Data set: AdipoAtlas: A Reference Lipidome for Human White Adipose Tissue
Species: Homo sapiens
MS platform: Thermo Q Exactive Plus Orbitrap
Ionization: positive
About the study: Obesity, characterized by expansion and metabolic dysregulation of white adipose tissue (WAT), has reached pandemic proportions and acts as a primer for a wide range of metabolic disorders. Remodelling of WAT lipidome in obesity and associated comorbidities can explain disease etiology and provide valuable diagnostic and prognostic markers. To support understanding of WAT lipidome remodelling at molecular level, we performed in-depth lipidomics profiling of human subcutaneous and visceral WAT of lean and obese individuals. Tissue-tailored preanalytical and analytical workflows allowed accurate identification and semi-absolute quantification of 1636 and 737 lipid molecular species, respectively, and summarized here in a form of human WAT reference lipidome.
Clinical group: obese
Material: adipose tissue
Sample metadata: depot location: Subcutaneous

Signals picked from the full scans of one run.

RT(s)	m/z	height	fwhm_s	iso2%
640	374.282	9.6e5	8	-
640	456.368	6.7e5	9	-
641	214.095	9.9e5	11	-
641	403.357	7.3e5	10	-
644	214.084	1.1e6	6	-
645	125.986	1.1e6	16	-
647	325.310	1.4e6	8	-
647	342.337	1.2e6	9	-
647	359.316	6.7e5	8	-
648	102.092	3.5e6	27	-
649	149.023	1.5e6	3	-
649	114.092	1.2e6	15	-
650	397.271	1.1e6	11	-
651	423.347	1.2e6	8	-
653	226.951	2.1e6	18	-
653	103.956	1.4e6	18	-
654	220.935	9.6e5	37	-
656	226.951	2.2e6	3	-
658	118.065	2.3e6	46	-
658	214.084	1.2e6	10	-
658	214.095	9.7e5	8	-
658	105.954	7.3e5	116	-
659	338.342	6.7e5	12	-
660	164.921	7.9e5	47	-
661	214.084	1.1e6	4	-
661	121.966	7.4e5	71	-
661	102.092	3.4e6	6	-
661	114.092	1.1e6	5	-
662	226.951	2.4e6	8	-
662	149.023	1.6e6	16	-
663	100.076	5.7e6	4	-
663	103.956	1.4e6	36	-
663	527.403	7.7e5	8	-
663	158.964	6.1e5	52	-
664	214.084	1.2e6	8	-
665	220.935	1.0e6	12	-
665	100.076	5.9e6	3	-
665	125.986	1.2e6	16	-
667	100.076	5.9e6	4	-
668	614.423	6.0e5	15	-
669	214.085	9.6e5	10	-
669	149.023	1.5e6	7	-
669	214.096	9.9e5	4	-
669	505.390	5.8e5	9	-
670	114.092	1.2e6	8	-
670	542.432	8.1e5	10	-
671	312.326	6.7e5	11	-
671	600.082	6.0e5	15	-
671	463.378	2.6e6	11	6
671	480.402	6.2e5	9	-
673	226.951	2.4e6	10	-
673	220.934	1.0e6	5	-
674	599.748	6.5e5	13	-
674	141.000	4.1e6	7	-
675	324.326	7.6e5	21	-
675	114.092	1.3e6	6	-
675	214.085	1.1e6	12	-
676	149.023	1.5e6	7	-
676	585.072	5.8e5	13	-
676	100.076	5.9e6	8	-
677	214.095	1.0e6	8	-
677	164.921	8.1e5	21	-
679	214.085	8.5e5	11	-
679	226.951	2.4e6	9	-
681	141.000	4.3e6	19	-
681	212.074	2.0e6	95	-
681	220.934	1.1e6	7	-
681	214.095	1.0e6	7	-
682	159.011	1.3e6	31	-
682	214.084	1.0e6	6	-
683	114.092	1.3e6	12	-
684	125.986	1.1e6	13	-
685	102.092	3.3e6	13	-
685	223.096	8.3e5	29	-
686	214.085	1.6e6	5	-
686	101.080	5.9e5	71	-
687	220.935	9.8e5	4	-
687	214.084	1.4e6	13	-
688	368.425	6.7e5	12	-
689	568.457	6.7e5	10	-
689	802.552	5.7e5	16	-
690	100.076	5.9e6	2	-
690	149.023	1.6e6	14	-
690	219.174	5.8e5	11	-
691	114.092	1.1e6	4	-
691	220.935	1.1e6	7	-
692	100.076	5.9e6	10	-
692	435.347	7.3e5	9	-
693	803.054	5.9e5	13	-
694	226.951	2.6e6	11	-
694	149.023	1.6e6	3	-
694	214.095	1.0e6	7	-
695	102.092	3.1e6	4	-
696	114.092	1.2e6	4	-
696	125.986	1.1e6	5	-
697	159.011	1.2e6	8	-
697	220.934	1.1e6	3	-
697	356.909	5.9e5	89	-
698	214.085	1.2e6	6	-
698	149.023	1.7e6	9	-
